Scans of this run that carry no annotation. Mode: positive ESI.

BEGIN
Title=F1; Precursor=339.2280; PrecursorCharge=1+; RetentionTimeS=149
MZ	I
55.0546	4
66.0175	3
70.0654	6
72.0811	3
84.0809	59
86.0965	7
101.0604	4
114.0550	7
124.0396	5
130.0864	14
134.0964	5
138.9682	4
147.1680	3
162.0587	7
210.1487	14
220.1338	6
222.1118	4
238.1438	5
258.1851	13
275.2117	18
276.1953	100
277.1980	4
321.2144	24
339.2306	100
END

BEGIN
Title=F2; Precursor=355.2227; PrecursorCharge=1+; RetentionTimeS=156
MZ	I
54.0739	3
70.0654	18
72.0808	4
82.0653	66
84.0808	100
86.0967	8
94.9697	4
98.0600	8
110.0714	5
120.0803	6
130.0647	5
130.0864	23
136.0755	5
208.1345	5
210.1490	9
258.0782	4
275.1899	4
291.2061	17
309.2168	28
333.0714	4
355.2175	53
END

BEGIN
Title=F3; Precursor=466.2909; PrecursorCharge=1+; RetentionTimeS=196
MZ	I
69.0699	5
70.0655	18
72.0809	6
79.0540	5
84.0809	11
95.0603	4
101.9379	4
110.0713	93
116.0708	5
156.0769	100
160.8936	5
201.0162	5
311.1017	5
402.2760	9
420.2880	5
448.2788	28
466.2944	64
END

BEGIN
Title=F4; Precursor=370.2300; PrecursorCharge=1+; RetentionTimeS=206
MZ	I
70.0655	3
81.0702	4
83.0855	1
84.0809	3
86.0966	2
233.8463	2
263.9237	2
370.2275	100
END

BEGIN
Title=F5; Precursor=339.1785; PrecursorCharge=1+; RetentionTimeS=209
MZ	I
51.9152	6
55.0548	7
69.0704	11
70.0654	16
93.0692	8
95.0855	15
107.0855	16
109.0648	13
109.1011	12
121.1013	12
123.1163	7
131.0857	9
133.1013	9
137.0590	10
139.1232	15
145.1013	12
161.1330	7
239.1754	17
276.1947	10
323.0919	19
339.1787	100
END

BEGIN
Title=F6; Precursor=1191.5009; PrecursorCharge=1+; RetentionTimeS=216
MZ	I
95.0862	2
126.0218	33
159.1172	8
185.1325	2
199.1481	8
208.0638	13
209.1324	12
211.1484	3
213.1632	9
227.1425	14
227.1797	8
241.1950	4
319.2411	23
337.2522	47
337.2905	2
462.2672	100
463.2679	10
480.2763	30
498.2900	11
END

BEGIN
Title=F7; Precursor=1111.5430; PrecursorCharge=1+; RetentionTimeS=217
MZ	I
126.0220	44
208.0637	8
209.1324	17
213.1642	5
227.1440	17
319.2411	19
337.2524	37
462.2667	100
463.2753	5
480.2751	32
649.1311	5
665.3662	5
948.9218	5
END

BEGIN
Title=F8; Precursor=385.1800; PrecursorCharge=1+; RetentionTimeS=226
MZ	I
81.0700	4
93.0697	5
95.0856	4
117.0700	4
126.0220	8
229.0755	5
367.1687	5
385.1783	100
END

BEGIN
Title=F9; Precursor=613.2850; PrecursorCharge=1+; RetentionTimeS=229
MZ	I
51.9389	5
72.0943	6
95.0858	6
126.0219	14
170.9667	6
190.0849	8
202.0840	36
223.1160	7
313.1522	28
319.2449	10
319.8472	7
321.1569	15
325.1513	12
337.2520	13
365.1464	100
366.1530	10
462.2676	61
480.2769	15
490.2304	10
END

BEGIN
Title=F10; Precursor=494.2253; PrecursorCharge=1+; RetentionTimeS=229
MZ	I
81.0698	2
86.0967	10
116.0704	4
120.0809	4
126.0221	3
145.1004	3
147.0649	6
184.0727	18
202.0836	100
325.1524	11
369.1414	5
422.7944	3
476.2831	3
494.2238	75
END

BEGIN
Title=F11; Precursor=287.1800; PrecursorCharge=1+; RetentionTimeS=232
MZ	I
159.1177	3
168.0809	3
200.1434	5
214.1596	8
226.1601	2
228.1384	16
241.1941	3
243.1859	5
270.1486	100
271.1522	7
END

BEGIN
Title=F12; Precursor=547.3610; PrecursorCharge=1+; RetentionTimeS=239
MZ	I
84.0813	6
110.0712	10
156.0773	8
236.1501	38
547.3662	100
END

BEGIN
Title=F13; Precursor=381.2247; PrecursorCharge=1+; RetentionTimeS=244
MZ	I
71.0863	4
72.0811	3
80.0475	3
81.0699	6
81.9816	3
84.0813	3
93.0706	4
95.0863	4
105.0703	5
107.0859	4
116.0710	3
119.0862	3
130.0468	3
133.1020	4
140.9714	3
147.1179	5
228.0477	7
381.2266	100
END

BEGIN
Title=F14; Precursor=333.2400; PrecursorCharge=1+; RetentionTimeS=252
MZ	I
67.0548	7
74.9638	6
81.0698	16
84.0809	6
93.0701	8
95.0853	11
105.0701	9
107.0855	12
109.1014	9
119.0857	12
121.1011	14
123.1170	7
131.0852	12
133.1012	10
135.0797	7
135.1168	9
147.1166	8
159.1172	10
199.1476	10
271.1988	6
297.2192	7
315.1595	7
315.1970	8
315.2317	12
333.2433	100
END

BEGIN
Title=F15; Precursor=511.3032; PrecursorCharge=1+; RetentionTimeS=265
MZ	I
50.0149	3
59.0303	4
59.9566	4
75.0200	5
91.9099	5
184.0730	4
214.8078	5
267.1187	7
297.2250	5
299.0556	7
331.0810	22
393.2996	6
467.0623	5
511.3098	100
END

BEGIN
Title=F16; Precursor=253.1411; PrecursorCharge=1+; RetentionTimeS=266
MZ	I
69.0701	8
79.0545	9
84.0807	6
95.0857	12
97.0645	8
109.0641	7
124.8538	7
131.0867	7
143.0843	8
145.1005	8
159.1184	9
202.0833	7
253.1398	100
END

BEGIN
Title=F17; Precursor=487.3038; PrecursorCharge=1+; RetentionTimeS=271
MZ	I
81.0702	14
93.0702	8
95.0858	19
105.0703	5
107.0858	18
109.1016	7
111.0805	5
119.0860	19
121.0652	5
121.1014	19
131.0858	6
133.1008	22
135.0803	5
135.1173	6
143.0859	5
145.1015	17
147.1176	17
149.0966	15
149.1333	6
157.1021	7
159.1169	22
161.1332	17
171.1170	16
173.1328	24
175.1485	15
185.1330	14
187.1485	18
199.1489	7
203.1439	5
217.1609	6
231.1383	4
433.2738	5
447.2431	13
465.2546	15
469.2968	14
487.3009	100
END

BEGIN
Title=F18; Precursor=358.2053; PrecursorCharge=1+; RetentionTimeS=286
MZ	I
56.9655	4
81.0703	2
95.0858	3
293.2678	3
311.2768	10
312.2802	2
317.1785	59
318.1819	5
333.1740	2
335.1890	100
336.1929	10
353.2000	13
358.2069	3
END

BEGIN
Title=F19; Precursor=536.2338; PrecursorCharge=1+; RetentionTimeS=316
MZ	I
81.0701	2
153.8640	2
359.6715	3
493.6623	2
495.3082	100
496.3086	12
504.9582	3
536.2329	19
END

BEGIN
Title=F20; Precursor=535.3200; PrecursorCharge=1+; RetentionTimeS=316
MZ	I
67.0548	4
173.9898	4
463.2764	6
495.3073	100
535.3240	26
END

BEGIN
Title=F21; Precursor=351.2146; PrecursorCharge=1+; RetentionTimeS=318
MZ	I
130.9315	3
179.0405	3
351.2139	100
END

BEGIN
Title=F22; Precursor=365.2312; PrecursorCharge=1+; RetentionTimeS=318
MZ	I
81.0701	7
83.0858	6
84.0816	5
95.0856	6
107.0855	6
135.1172	7
147.1166	6
159.1175	7
165.9819	5
173.1320	6
229.7632	5
280.2565	5
297.1190	6
365.2296	100
END

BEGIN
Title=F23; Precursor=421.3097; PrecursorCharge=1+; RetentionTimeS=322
MZ	I
81.0702	19
93.0701	13
95.0855	43
105.0701	14
107.0854	35
109.1013	22
119.0856	34
121.1012	26
131.0858	18
133.1009	22
135.1167	15
145.1011	49
147.1168	31
149.0963	19
149.1324	16
157.1017	14
159.1167	23
161.1322	28
163.1481	30
171.1170	22
173.1324	44
175.1480	33
177.1641	7
185.1322	39
187.1482	57
188.1515	8
189.1635	20
197.1333	8
199.1477	29
201.1639	35
211.1486	14
213.1640	21
227.1805	15
233.1539	17
375.3042	15
421.3064	100
END

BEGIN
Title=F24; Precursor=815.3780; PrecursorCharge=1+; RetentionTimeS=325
MZ	I
62.9822	44
117.8870	2
125.9362	3
126.9435	5
134.0875	2
148.9259	4
178.9565	3
323.1950	33
355.2219	38
387.0066	4
419.1836	100
420.1906	5
591.9231	3
812.7709	3
END

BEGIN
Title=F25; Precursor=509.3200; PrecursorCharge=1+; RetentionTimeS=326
MZ	I
60.0743	6
81.0700	6
99.0804	9
142.0018	7
464.9541	10
509.3202	100
END

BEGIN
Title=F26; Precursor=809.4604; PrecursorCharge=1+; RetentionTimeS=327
MZ	I
62.9822	11
171.2001	5
355.2241	20
380.1760	6
419.1841	100
420.1839	6
593.6891	6
END

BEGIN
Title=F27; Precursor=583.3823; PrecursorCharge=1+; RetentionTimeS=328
MZ	I
146.0601	100
147.0631	22
174.0546	58
175.0578	8
190.1658	5
192.0653	71
193.0686	8
238.8352	5
272.2167	5
583.3818	45
END

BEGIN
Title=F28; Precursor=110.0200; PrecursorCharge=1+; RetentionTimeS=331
MZ	I
67.0546	10
72.9375	4
77.9990	15
81.0336	2
81.0701	3
86.0065	3
87.0042	100
88.0043	7
90.9478	3
96.0094	7
97.0095	3
END

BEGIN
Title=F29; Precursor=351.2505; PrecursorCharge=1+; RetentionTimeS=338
MZ	I
93.0697	3
95.0856	4
105.0697	2
109.1015	5
147.1158	3
213.1228	3
222.0490	3
351.2511	100
END

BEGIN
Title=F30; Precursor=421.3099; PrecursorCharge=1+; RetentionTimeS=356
MZ	I
81.0699	29
93.0697	16
95.0854	50
105.0696	12
107.0854	26
109.1012	33
119.0856	35
121.1013	31
131.0853	16
133.1010	22
135.1166	21
145.1007	30
147.1161	24
149.1324	18
157.1012	15
159.1166	33
161.1319	29
163.1483	14
171.1165	25
173.1324	40
175.1477	24
177.1635	14
185.1325	43
187.1480	66
189.1277	11
189.1635	19
197.1322	19
199.1474	27
201.1636	22
213.1637	21
215.1794	16
217.1223	13
225.1640	13
227.1792	15
231.1378	16
421.3068	100
END

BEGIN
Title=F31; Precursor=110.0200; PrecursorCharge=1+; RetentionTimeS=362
MZ	I
67.0546	8
72.9374	3
77.9989	13
81.0701	2
86.0065	2
87.0041	100
88.0042	6
90.9476	2
96.0093	8
97.0096	2
END

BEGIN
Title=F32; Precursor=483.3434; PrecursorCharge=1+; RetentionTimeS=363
MZ	I
109.1011	3
113.8685	4
183.1008	2
183.1170	3
288.9121	3
405.7971	4
483.3465	100
END

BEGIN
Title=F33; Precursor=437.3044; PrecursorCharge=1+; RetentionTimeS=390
MZ	I
81.0701	8
93.0701	11
95.0855	22
105.0700	18
107.0856	31
109.1012	33
119.0854	43
121.1012	23
123.0801	8
133.1014	22
135.1166	19
143.0853	11
145.1010	47
147.1170	36
149.1325	19
157.1015	19
159.1167	31
161.1322	52
163.1480	8
171.1165	18
173.1322	39
175.1482	11
185.1324	100
187.1483	56
189.1642	10
191.1427	9
199.1481	57
201.1639	24
203.1432	9
207.1387	21
219.1751	8
231.1381	29
233.1523	38
391.2991	28
419.2957	7
437.2991	87
END

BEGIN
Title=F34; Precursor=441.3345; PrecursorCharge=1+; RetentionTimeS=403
MZ	I
69.0701	5
79.9000	3
81.0701	15
93.0703	6
95.0855	24
105.0704	4
107.0856	15
109.1009	15
111.0803	16
119.0856	6
121.1017	7
123.0800	14
123.1169	7
133.1013	7
135.1172	8
137.1326	5
147.1169	6
149.0963	6
149.1329	6
159.1167	6
161.1324	4
163.1478	4
165.0909	18
187.1483	5
189.1626	4
384.8678	4
441.3315	100
END

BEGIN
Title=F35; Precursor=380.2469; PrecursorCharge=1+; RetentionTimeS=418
MZ	I
321.2093	52
322.2133	3
334.1538	2
336.1708	3
338.1849	9
339.1859	4
339.2206	100
340.2242	3
356.1979	3
357.2315	49
358.2365	2
375.2423	3
END

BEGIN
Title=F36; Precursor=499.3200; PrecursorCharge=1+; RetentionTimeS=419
MZ	I
63.9686	5
65.0683	4
67.0621	4
126.0220	9
152.9886	5
167.9145	5
227.1430	5
338.2557	7
462.2643	9
499.3181	100
END

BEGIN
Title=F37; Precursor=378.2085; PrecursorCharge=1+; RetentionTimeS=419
MZ	I
72.9373	3
333.1517	10
335.1659	37
337.1820	100
338.1853	10
353.1774	6
355.1929	44
356.1970	3
378.2090	10
END

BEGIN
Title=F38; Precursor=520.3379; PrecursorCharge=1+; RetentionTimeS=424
MZ	I
148.0037	44
395.2538	12
479.3128	100
480.3163	12
484.2477	8
502.2598	4
END

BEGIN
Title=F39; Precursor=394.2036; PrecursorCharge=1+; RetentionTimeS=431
MZ	I
95.0856	2
123.0443	9
184.1539	2
299.0953	2
349.1454	2
351.1621	16
353.1766	52
369.1731	10
371.1882	100
371.2357	4
372.1912	14
381.2587	3
394.2055	3
END

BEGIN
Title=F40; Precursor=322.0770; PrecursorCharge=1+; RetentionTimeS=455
MZ	I
266.9982	2
281.0511	11
283.0295	16
299.0611	100
300.0614	9
END

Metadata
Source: Mus musculus
MS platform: Q Exactive
Strain: C57BL/6N
Extract: methanol-water (1:1)
Latitude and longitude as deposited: 42.06 N, 87.67 W
Method: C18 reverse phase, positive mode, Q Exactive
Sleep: ad libitum
Treatment: BBS (control)
Material: stool
Time: necropsy
Dataset: ONR Primary - Stool
Repository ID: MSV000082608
